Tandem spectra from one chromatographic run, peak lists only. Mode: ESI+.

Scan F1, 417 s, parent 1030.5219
104.0538   26, 110.0735   63, 120.0816   100, 129.1045   65
159.0925   95, 183.1500   28, 217.1037   26, 244.0958   40
245.0986   44, 258.1149   26, 344.1670   49, 347.2326   29
475.2919   55, 740.8714   31

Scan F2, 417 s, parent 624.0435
477.9953   5, 540.0130   12, 558.0231   4, 622.0380   100

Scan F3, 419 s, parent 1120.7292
120.0820   44, 129.1042   21, 133.0632   22, 136.0773   17
227.1051   20, 228.1363   18, 229.0854   34, 235.1094   18
244.0960   100, 246.1115   32, 319.2029   20, 357.1447   53
357.1795   30, 470.2288   31

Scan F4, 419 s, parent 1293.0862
120.0817   45, 129.1037   44, 136.0771   24, 216.1010   23
229.0861   36, 244.0952   100, 246.1107   37, 326.1399   20
343.1665   25, 357.1434   82, 357.1789   37, 358.1466   23
470.2307   37, 571.2773   40

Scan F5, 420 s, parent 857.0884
110.0700   25, 120.0799   70, 129.1007   100, 130.0622   17
136.0735   41, 141.1004   16, 155.0800   20, 159.0895   100
169.0953   16, 186.1211   17, 201.1203   18, 213.0858   24
226.1157   16, 228.1309   16

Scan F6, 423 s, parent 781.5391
110.0704   35, 120.0798   55, 129.1006   100, 130.0629   22
136.0739   49, 155.0789   16, 159.0891   77, 167.0801   16
171.1108   16, 185.1629   16, 201.1199   15, 209.0986   15
213.0847   19, 297.1507   17

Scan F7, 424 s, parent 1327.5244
110.0719   30, 120.0810   63, 129.1020   100, 136.0743   28
159.0906   23, 189.1225   21, 213.0870   21, 275.1710   28
284.1224   26, 656.3350   25, 656.5911   22, 684.6230   21
684.8664   29, 731.6348   22

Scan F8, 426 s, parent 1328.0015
120.0797   66, 129.1032   100, 136.0763   68, 153.1043   39
159.0905   82, 173.1244   45, 180.1017   55, 201.1238   41
204.0860   63, 284.1275   64, 606.3149   48, 684.6045   52
730.6390   39, 913.4719   44

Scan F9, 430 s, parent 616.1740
102.0685   6, 117.0953   4, 133.0865   6, 144.0790   6
166.0914   3, 177.1112   7, 202.0813   6, 313.1535   6
498.1489   7, 557.1598   46, 558.1663   20, 559.1673   6
614.1809   9, 616.1741   100

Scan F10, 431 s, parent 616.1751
102.0688   2, 133.0867   3, 144.0762   1, 498.1508   5
499.1512   1, 543.1465   2, 555.1677   4, 556.1713   2
557.1627   43, 558.1655   19, 559.1677   6, 560.1693   2
614.1807   6, 616.1752   100

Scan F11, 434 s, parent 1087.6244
110.0700   89, 120.0800   100, 129.1022   82, 136.0729   84
138.0542   36, 159.0915   85, 183.1495   45, 187.1393   45
199.1066   31, 201.1202   33, 284.1220   42, 616.1689   43
617.1783   31, 940.0367   35

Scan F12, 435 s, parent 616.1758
498.1492   4, 555.1656   3, 557.1619   53, 558.1657   18
559.1668   4, 614.1792   7, 616.1760   100

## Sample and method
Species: Homo sapiens
Acquired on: maXis
Sample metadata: material: gastrointestinal mucosal biopsy or stool; method: aqueous extract, maXis
Study: Human dataset
Accession: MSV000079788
